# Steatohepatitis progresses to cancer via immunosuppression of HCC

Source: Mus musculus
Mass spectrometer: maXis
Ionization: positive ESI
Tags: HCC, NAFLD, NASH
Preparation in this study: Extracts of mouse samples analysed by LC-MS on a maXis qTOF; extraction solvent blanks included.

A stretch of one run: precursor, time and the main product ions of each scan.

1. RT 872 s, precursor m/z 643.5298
> 50 %: 643.526
10–50 %: 640.533 / 641.548
≤ 10 %: 93.064 / 133.103 / 150.019 / 217.051 / 237.165 / 264.264 / 310.118 / 341.286 / 471.405 / 618.187 / 624.541 / 629.515 / 639.527 / 640.405 / 640.449 / 640.615 / 641.279

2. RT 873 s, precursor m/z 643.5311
> 50 %: 643.525
10–50 %: 640.534 / 641.540
≤ 10 %: 85.103 / 201.165 / 227.066 / 262.249 / 280.116 / 285.243 / 319.314 / 331.237 / 339.285 / 341.296 / 361.270 / 492.334 / 601.534 / 611.523 / 630.615 / 639.534 / 640.610 / 641.424 / 642.008

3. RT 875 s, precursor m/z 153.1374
> 50 %: 153.138
≤ 10 %: 125.068

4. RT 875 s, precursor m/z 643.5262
> 50 %: 643.524
10–50 %: 640.535 / 641.532
≤ 10 %: 101.070 / 111.111 / 214.037 / 239.124 / 252.081 / 259.164 / 282.275 / 320.068 / 340.298 / 397.238 / 441.347 / 578.584 / 585.491 / 605.614 / 634.922 / 640.408 / 640.645 / 640.857 / 641.436

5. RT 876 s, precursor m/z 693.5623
> 50 %: 693.560
≤ 10 %: 120.969 / 184.074 / 267.140 / 299.089 / 313.264 / 339.288 / 349.252 / 353.263 / 363.280 / 641.191 / 649.519 / 651.531 / 655.474 / 689.558 / 690.470 / 690.553 / 690.782 / 691.418 / 691.468 / 691.587 / 691.802

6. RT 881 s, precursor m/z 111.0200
> 50 %: 88.005 / 97.009
10–50 %: 78.999 / 98.001 / 106.013 / 107.013 / 109.018 / 111.020
≤ 10 %: 80.001 / 89.002 / 91.989 / 99.004 / 100.003 / 100.015 / 100.997 / 102.954

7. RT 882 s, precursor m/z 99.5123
> 50 %: 97.009
10–50 %: 79.000 / 88.005 / 98.001 / 98.010
≤ 10 %: 83.997 / 87.003 / 88.998 / 92.949 / 95.997 / 97.124

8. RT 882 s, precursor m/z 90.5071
> 50 %: 88.004
10–50 %: 78.000 / 78.999 / 87.004 / 89.004
≤ 10 %: 79.020 / 79.983

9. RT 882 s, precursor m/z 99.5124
> 50 %: 88.005 / 97.010
10–50 %: 87.005 / 89.002 / 96.010 / 98.006
≤ 10 %: 78.999

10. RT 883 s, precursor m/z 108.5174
> 50 %: 87.005
10–50 %: 83.011 / 95.011 / 96.008 / 98.014
≤ 10 %: 77.998 / 83.996 / 86.010 / 96.957 / 97.948 / 98.948 / 100.025

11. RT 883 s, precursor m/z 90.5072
> 50 %: 87.005 / 88.005
10–50 %: 78.000
≤ 10 %: 78.999 / 89.003

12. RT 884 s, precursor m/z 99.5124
> 50 %: 87.004 / 97.009
10–50 %: 77.999 / 79.000 / 88.005 / 89.002 / 96.009 / 98.009
≤ 10 %: 86.004 / 90.012 / 93.000

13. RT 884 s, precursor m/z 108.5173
> 50 %: 87.005
10–50 %: 79.000 / 82.997 / 86.008 / 95.010 / 96.009 / 98.014 / 99.945
≤ 10 %: 77.997 / 88.005 / 88.953 / 89.947 / 97.948

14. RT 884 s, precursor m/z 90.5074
> 50 %: 87.005
10–50 %: 77.999 / 88.004
≤ 10 %: 78.999

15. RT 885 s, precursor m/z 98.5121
> 50 %: 87.005
10–50 %: 77.999 / 88.005 / 96.010 / 97.009
≤ 10 %: 82.998 / 92.003 / 95.006

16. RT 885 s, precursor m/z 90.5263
> 50 %: 87.005
10–50 %: 78.000 / 88.005
≤ 10 %: 79.019 / 88.023

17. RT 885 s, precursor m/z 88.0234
> 50 %: 77.999 / 82.995 / 86.006

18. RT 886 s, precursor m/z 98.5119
> 50 %: 87.005 / 96.009
10–50 %: 78.000 / 97.010
≤ 10 %: 82.996 / 86.008 / 88.003 / 90.947 / 92.003 / 95.008

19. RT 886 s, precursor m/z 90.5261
> 50 %: 87.004
10–50 %: 78.000
≤ 10 %: 88.005 / 88.023

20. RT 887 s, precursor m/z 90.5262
> 50 %: 87.005
10–50 %: 77.998 / 88.004
≤ 10 %: 88.019

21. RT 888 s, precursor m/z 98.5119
> 50 %: 87.004 / 96.010
10–50 %: 77.999 / 97.009
≤ 10 %: 88.007 / 90.945

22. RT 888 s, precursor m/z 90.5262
> 50 %: 87.005
10–50 %: 78.000 / 88.004

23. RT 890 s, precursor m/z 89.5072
> 50 %: 87.004
10–50 %: 77.999 / 86.007

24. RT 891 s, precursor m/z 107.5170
> 50 %: 75.008 / 86.007 / 87.004 / 99.004 / 102.009
10–50 %: 77.000 / 97.954 / 104.017 / 105.025

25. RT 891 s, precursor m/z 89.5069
> 50 %: 87.004
10–50 %: 78.000
≤ 10 %: 86.005

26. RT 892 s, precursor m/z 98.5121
> 50 %: 87.005
10–50 %: 78.000 / 96.010
≤ 10 %: 82.997 / 86.006 / 95.013

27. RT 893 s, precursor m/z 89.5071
> 50 %: 87.004
10–50 %: 78.000 / 86.006

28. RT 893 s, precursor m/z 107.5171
> 50 %: 77.001 / 86.008 / 95.016
10–50 %: 84.016 / 90.904 / 96.010 / 97.986 / 100.013

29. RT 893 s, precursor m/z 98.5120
> 50 %: 87.005 / 96.009
10–50 %: 78.000 / 86.008
≤ 10 %: 90.947 / 97.009

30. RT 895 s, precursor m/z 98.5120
> 50 %: 87.005 / 96.009
10–50 %: 78.000
≤ 10 %: 82.998 / 86.007 / 95.012

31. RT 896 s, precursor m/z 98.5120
> 50 %: 87.005
10–50 %: 77.999 / 86.006 / 95.012 / 96.010
≤ 10 %: 90.945 / 97.008

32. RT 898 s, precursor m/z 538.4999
> 50 %: 510.002
10–50 %: 230.890 / 303.797 / 348.982 / 351.875 / 356.213 / 371.283 / 372.226 / 415.871 / 431.288 / 471.046 / 482.500 / 491.357 / 493.478 / 496.403 / 502.043 / 503.429 / 507.502 / 508.034 / 514.851 / 518.997 / 521.998

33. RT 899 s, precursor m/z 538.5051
> 50 %: 498.496
10–50 %: 91.943 / 175.986 / 216.897 / 226.959 / 233.981 / 284.357 / 321.931 / 331.218 / 340.390 / 348.966 / 357.081 / 451.485 / 451.826 / 460.461 / 467.746 / 470.953 / 475.100 / 493.119 / 499.505 / 507.496 / 515.141

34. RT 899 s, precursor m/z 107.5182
> 50 %: 87.005
10–50 %: 77.999 / 86.006 / 96.009 / 99.947
≤ 10 %: 91.955 / 95.010 / 99.011

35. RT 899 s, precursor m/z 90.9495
> 50 %: 87.004
10–50 %: 77.999 / 81.938
≤ 10 %: 83.000

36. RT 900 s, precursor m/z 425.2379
> 50 %: 425.234
10–50 %: 123.986 / 150.970 / 164.989 / 244.306 / 248.905 / 333.270 / 367.881 / 374.866 / 397.198 / 423.227
≤ 10 %: 95.087 / 98.974 / 188.986 / 212.920 / 217.800 / 239.835 / 324.775 / 344.815 / 361.880 / 386.215 / 419.814

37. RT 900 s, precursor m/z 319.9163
> 50 %: 267.894
10–50 %: 88.042 / 127.860 / 143.863 / 162.876 / 180.888 / 187.857 / 190.876 / 195.877 / 200.876 / 217.016 / 226.890 / 231.875 / 249.886 / 249.957 / 254.839 / 258.853 / 277.881 / 278.884 / 285.357 / 290.912 / 295.896
